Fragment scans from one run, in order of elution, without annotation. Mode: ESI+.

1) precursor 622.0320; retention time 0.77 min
Ion m/z | rel_int
156.8749 | 166
251.9235 | 151
311.1596 | 175
356.9095 | 239
371.9649 | 149
393.9735 | 191
475.9884 | 223
544.4097 | 138
558.0180 | 162
622.0322 | 999

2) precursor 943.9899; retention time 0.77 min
Ion m/z | rel_int
295.9242 | 90
364.6665 | 204
439.7034 | 145
552.1761 | 140
741.1064 | 132
789.4639 | 297
843.4749 | 107
848.8312 | 115
943.9906 | 999

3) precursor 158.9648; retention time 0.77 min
Ion m/z | rel_int
86.0190 | 108
97.9683 | 302
100.0759 | 999
106.9906 | 264
113.9616 | 115
117.9595 | 113
124.9691 | 118
128.9452 | 128
135.9452 | 163
141.9574 | 408

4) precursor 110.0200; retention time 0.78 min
Ion m/z | rel_int
81.9376 | 836
83.0695 | 384
88.0230 | 240
90.9526 | 730
96.0085 | 999
98.8853 | 355
99.0122 | 989

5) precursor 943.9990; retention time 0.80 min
Ion m/z | rel_int
447.7762 | 120
460.9185 | 50
621.9813 | 97
641.0341 | 66
651.9586 | 57
792.6198 | 59
841.7527 | 26
943.9918 | 999

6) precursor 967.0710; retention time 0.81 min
Ion m/z | rel_int
319.9339 | 45
451.9327 | 26
524.8517 | 25
565.9600 | 25
677.9733 | 34
789.9960 | 56
922.0157 | 999
922.9341 | 27
923.0139 | 169
924.0082 | 100

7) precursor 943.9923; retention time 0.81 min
Ion m/z | rel_int
302.0405 | 177
417.9515 | 256
498.7099 | 92
590.5931 | 111
605.7651 | 85
943.9921 | 999

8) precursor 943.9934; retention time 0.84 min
Ion m/z | rel_int
517.7203 | 67
541.6494 | 79
613.0900 | 108
622.0267 | 106
705.6826 | 81
745.3658 | 92
823.8475 | 161
848.7785 | 159
849.7189 | 98
943.9922 | 999

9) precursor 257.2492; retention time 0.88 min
Ion m/z | rel_int
85.0951 | 857
103.0730 | 884
125.0945 | 999
134.9748 | 902
135.1053 | 592
231.9306 | 946
233.0310 | 831
234.0296 | 654
237.2167 | 566
238.2219 | 769

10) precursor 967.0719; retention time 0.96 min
Ion m/z | rel_int
565.9724 | 71
677.9790 | 68
789.9815 | 115
922.0093 | 999
922.1724 | 28
923.0143 | 205
924.0162 | 29

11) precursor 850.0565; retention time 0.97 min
Ion m/z | rel_int
228.1279 | 178
317.9380 | 124
432.9136 | 136
460.9872 | 284
545.9575 | 166
649.2894 | 129
759.6251 | 136
807.9989 | 999
809.0076 | 319
850.0674 | 244

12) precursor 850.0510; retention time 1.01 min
Ion m/z | rel_int
236.9549 | 107
331.2206 | 107
472.9272 | 190
583.9734 | 105
676.0019 | 107
697.9078 | 120
807.9926 | 999
809.0347 | 225
810.0200 | 111
850.0389 | 148

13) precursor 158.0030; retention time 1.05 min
Ion m/z | rel_int
95.0883 | 257
95.9715 | 165
111.9683 | 266
116.9741 | 250
124.9992 | 171
134.9828 | 177
139.0920 | 177
139.9639 | 464
141.9539 | 171
158.0027 | 999

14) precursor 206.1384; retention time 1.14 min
Ion m/z | rel_int
102.0571 | 136
103.0576 | 195
134.0784 | 116
147.9496 | 121
165.1123 | 119
170.1183 | 260
186.9642 | 179
188.1228 | 278
194.0849 | 139
206.1364 | 999

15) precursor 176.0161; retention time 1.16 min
Ion m/z | rel_int
79.0030 | 198
106.9895 | 324
116.9765 | 278
131.0019 | 137
150.0135 | 267
158.0017 | 999
158.9612 | 156
176.0136 | 803

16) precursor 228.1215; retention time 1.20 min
Ion m/z | rel_int
85.0945 | 112
97.9906 | 47
142.9656 | 78
151.9070 | 95
186.9545 | 221
204.9700 | 290
213.0429 | 161
228.1237 | 999

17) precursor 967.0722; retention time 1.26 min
Ion m/z | rel_int
677.9691 | 43
789.9910 | 119
922.0134 | 999
923.0193 | 158
924.0372 | 35

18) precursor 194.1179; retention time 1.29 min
Ion m/z | rel_int
150.0768 | 226
194.1157 | 999

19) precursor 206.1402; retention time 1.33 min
Ion m/z | rel_int
100.9222 | 159
145.0787 | 172
145.9301 | 281
161.1040 | 138
163.9423 | 117
165.9594 | 141
206.1363 | 999

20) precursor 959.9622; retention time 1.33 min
Ion m/z | rel_int
730.5242 | 104
752.0082 | 116
802.0264 | 198
807.7769 | 172
826.5417 | 92
864.8456 | 109
896.8087 | 90
904.3777 | 126
922.0372 | 160
959.9739 | 999

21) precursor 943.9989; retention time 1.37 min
Ion m/z | rel_int
608.8765 | 83
616.9897 | 65
685.9626 | 70
741.9664 | 62
818.8290 | 78
868.8929 | 73
884.8456 | 51
943.9940 | 999

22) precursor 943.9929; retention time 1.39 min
Ion m/z | rel_int
491.7703 | 97
571.7727 | 112
576.7726 | 73
641.8970 | 88
776.9331 | 127
813.7827 | 40
829.8039 | 93
873.0117 | 51
928.8810 | 40
943.9832 | 999

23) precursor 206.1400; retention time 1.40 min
Ion m/z | rel_int
76.0751 | 155
142.9999 | 168
146.9334 | 226
158.9633 | 180
163.9401 | 312
190.0261 | 148
206.1363 | 999

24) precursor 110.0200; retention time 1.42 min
Ion m/z | rel_int
89.5074 | 375
98.0135 | 224
98.5131 | 999
110.0199 | 405

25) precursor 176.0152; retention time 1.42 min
Ion m/z | rel_int
106.9918 | 483
115.9556 | 167
116.9707 | 185
124.9987 | 187
136.9276 | 172
151.9406 | 175
156.9727 | 259
158.0018 | 999
158.9613 | 557
176.0125 | 252

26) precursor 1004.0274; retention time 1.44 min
Ion m/z | rel_int
544.9314 | 54
698.6946 | 87
745.2443 | 92
809.6379 | 108
921.1842 | 65
922.0197 | 103
939.0527 | 51
943.9879 | 999
944.9971 | 134
945.0430 | 86

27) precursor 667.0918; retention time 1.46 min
Ion m/z | rel_int
232.9232 | 73
267.9418 | 70
393.9701 | 94
444.0348 | 63
485.1308 | 59
539.9965 | 133
622.0305 | 999
622.9911 | 59
623.0334 | 112
624.0261 | 65

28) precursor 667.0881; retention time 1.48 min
Ion m/z | rel_int
226.1075 | 54
229.9191 | 59
244.9446 | 62
393.9770 | 80
399.8542 | 53
540.0034 | 197
558.0016 | 53
621.9534 | 59
622.0286 | 999
623.0294 | 156

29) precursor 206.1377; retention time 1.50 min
Ion m/z | rel_int
76.0761 | 142
119.9417 | 185
125.9830 | 146
159.9678 | 162
163.9386 | 107
186.9520 | 144
188.1288 | 138
206.1360 | 999

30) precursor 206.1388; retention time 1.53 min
Ion m/z | rel_int
163.9436 | 98
186.9556 | 175
186.9759 | 85
188.1233 | 95
204.1264 | 107
206.1405 | 999

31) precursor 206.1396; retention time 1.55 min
Ion m/z | rel_int
76.0769 | 90
101.9357 | 49
102.0572 | 95
119.9490 | 69
125.9890 | 65
145.9278 | 59
187.1223 | 126
206.1357 | 999

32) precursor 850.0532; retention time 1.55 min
Ion m/z | rel_int
173.9904 | 144
228.1156 | 139
319.9478 | 180
519.2058 | 295
565.7440 | 120
569.7621 | 156
578.6559 | 137
808.0029 | 999
809.0268 | 262
841.1475 | 146

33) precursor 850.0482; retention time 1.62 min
Ion m/z | rel_int
228.1145 | 161
411.9461 | 139
427.0410 | 195
447.0886 | 156
695.9733 | 151
763.9477 | 199
807.9315 | 139
808.0070 | 999
808.1603 | 190
850.0425 | 391

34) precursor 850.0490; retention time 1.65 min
Ion m/z | rel_int
150.0685 | 330
247.9359 | 175
481.7984 | 159
522.5760 | 213
527.7299 | 157
675.9911 | 241
732.8076 | 159
808.0048 | 999
808.9872 | 248
850.0511 | 489

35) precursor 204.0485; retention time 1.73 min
Ion m/z | rel_int
143.9351 | 126
145.0586 | 103
148.1303 | 110
150.9841 | 117
166.9559 | 109
169.0851 | 126
184.9656 | 212
186.9562 | 171
187.0203 | 403
204.0491 | 999

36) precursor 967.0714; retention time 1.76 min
Ion m/z | rel_int
677.9751 | 25
789.9955 | 111
922.0103 | 999
923.0060 | 236
923.9851 | 24
924.0234 | 24

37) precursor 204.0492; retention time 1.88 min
Ion m/z | rel_int
99.0448 | 242
104.0604 | 392
124.9645 | 432
153.9612 | 159
174.1068 | 255
177.2269 | 92
184.9691 | 300
187.0270 | 999

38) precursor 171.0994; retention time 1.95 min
Ion m/z | rel_int
87.0134 | 71
88.9856 | 120
130.0054 | 172
130.9680 | 115
131.9262 | 82
148.0187 | 123
171.1005 | 999

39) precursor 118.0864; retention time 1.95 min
Ion m/z | rel_int
118.0286 | 122
118.0678 | 152
118.0856 | 999

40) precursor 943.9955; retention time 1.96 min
Ion m/z | rel_int
305.2588 | 112
454.7458 | 182
480.7278 | 198
501.8352 | 87
634.9310 | 93
658.9710 | 105
823.4836 | 107
838.1409 | 118
901.8986 | 115
943.9927 | 999

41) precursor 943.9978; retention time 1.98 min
Ion m/z | rel_int
228.1217 | 94
559.1823 | 72
564.8209 | 70
595.7784 | 102
614.3855 | 87
711.8586 | 87
811.3954 | 202
900.8653 | 104
911.6981 | 92
943.9956 | 999

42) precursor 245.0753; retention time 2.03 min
Ion m/z | rel_int
111.0081 | 143
163.0058 | 130
187.0285 | 186
201.1289 | 92
204.0504 | 999
204.7784 | 31
245.0773 | 152

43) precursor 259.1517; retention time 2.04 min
Ion m/z | rel_int
151.0688 | 999
165.0893 | 412
166.0885 | 350
195.0988 | 799
195.1308 | 269
196.1044 | 300
214.9214 | 212
218.0043 | 231
227.1223 | 203
231.1829 | 66

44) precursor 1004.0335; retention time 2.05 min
Ion m/z | rel_int
82.0256 | 196
307.9693 | 121
497.1369 | 114
678.0970 | 144
715.8715 | 171
811.0061 | 100
943.9880 | 999
945.0098 | 310
945.9990 | 125
957.0648 | 185

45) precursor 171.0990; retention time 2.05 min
Ion m/z | rel_int
130.0253 | 15
148.0177 | 124
153.0855 | 70
171.0972 | 999

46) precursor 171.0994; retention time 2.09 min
Ion m/z | rel_int
130.0069 | 226
135.1129 | 66
148.0181 | 105
157.0160 | 93
171.0997 | 999

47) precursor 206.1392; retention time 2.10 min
Ion m/z | rel_int
114.9662 | 801
143.9953 | 878
170.1245 | 999
188.1344 | 714

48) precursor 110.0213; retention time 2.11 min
Ion m/z | rel_int
89.5038 | 122
98.5136 | 999
99.5150 | 217
104.2150 | 49

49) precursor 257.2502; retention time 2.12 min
Ion m/z | rel_int
83.0862 | 188
117.0920 | 142
135.1108 | 117
142.9469 | 199
153.0190 | 154
167.2151 | 209
173.1504 | 170
195.0983 | 165
238.9497 | 190
257.2512 | 999

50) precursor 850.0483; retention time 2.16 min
Ion m/z | rel_int
362.9274 | 194
411.9447 | 203
415.8073 | 279
484.9133 | 242
563.9802 | 253
655.9546 | 248
677.0007 | 177
709.7640 | 248
807.9901 | 999
850.0547 | 450

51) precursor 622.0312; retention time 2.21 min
Ion m/z | rel_int
228.9129 | 41
266.9335 | 49
269.9391 | 64
285.9466 | 46
329.9548 | 69
352.9456 | 43
362.9744 | 39
450.7608 | 48
540.0175 | 120
622.0258 | 999

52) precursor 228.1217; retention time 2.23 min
Ion m/z | rel_int
114.9719 | 627
141.9553 | 743
145.9318 | 743
170.0669 | 573
183.8837 | 178
184.9756 | 999
186.9680 | 225
187.9194 | 767
204.9699 | 705

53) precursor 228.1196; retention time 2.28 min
Ion m/z | rel_int
99.1250 | 98
123.0771 | 94
140.1261 | 111
162.0494 | 70
165.0870 | 60
172.9514 | 57
182.9796 | 35
186.8841 | 75
186.9580 | 141
228.1175 | 999

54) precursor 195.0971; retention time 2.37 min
Ion m/z | rel_int
135.0130 | 64
136.0455 | 176
154.9664 | 173
155.9585 | 43
165.0870 | 999
166.0902 | 155
176.9834 | 173
179.1331 | 213
195.0982 | 394

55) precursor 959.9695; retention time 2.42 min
Ion m/z | rel_int
400.9545 | 203
523.9379 | 232
597.7341 | 195
618.2303 | 268
663.8755 | 351
679.7065 | 185
837.1771 | 243
857.4193 | 286
958.0111 | 348
959.9792 | 999

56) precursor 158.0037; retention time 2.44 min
Ion m/z | rel_int
107.0005 | 205
107.9971 | 320
116.9762 | 253
125.0001 | 574
131.9677 | 75
148.0174 | 215
158.0023 | 999

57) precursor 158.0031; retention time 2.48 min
Ion m/z | rel_int
96.0106 | 233
106.9919 | 268
111.0796 | 105
116.9743 | 322
141.0953 | 135
152.9978 | 150
158.0009 | 999

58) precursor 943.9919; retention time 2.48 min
Ion m/z | rel_int
264.1564 | 209
401.1576 | 204
422.2398 | 175
452.9931 | 240
546.9228 | 190
678.7999 | 150
764.1656 | 192
908.3443 | 146
919.6465 | 225
943.9907 | 999

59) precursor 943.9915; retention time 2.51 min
Ion m/z | rel_int
226.1199 | 122
228.1160 | 113
243.1426 | 141
550.6797 | 113
565.8604 | 160
640.7001 | 113
659.5305 | 140
751.8555 | 133
844.6680 | 115
943.9986 | 999

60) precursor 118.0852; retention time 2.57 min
Ion m/z | rel_int
91.0574 | 125
96.5157 | 123
118.0872 | 999

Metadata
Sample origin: Homo sapiens
Acquired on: maXis
Preparation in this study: Saliva extracted with methanol-water (4:1); reverse-phase C18 LC-MS/MS, positive electrospray ionisation, maXis QTOF; features processed with MZmine2 and GNPS.
Clinical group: healthy, caries free
Extract: methanol-water (4:1)
Dentition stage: Primary
Method: C18 reverse phase, ESI positive, maXis
Material: saliva
Data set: Children Saliva
Tags: Saliva Childhood Caries Health
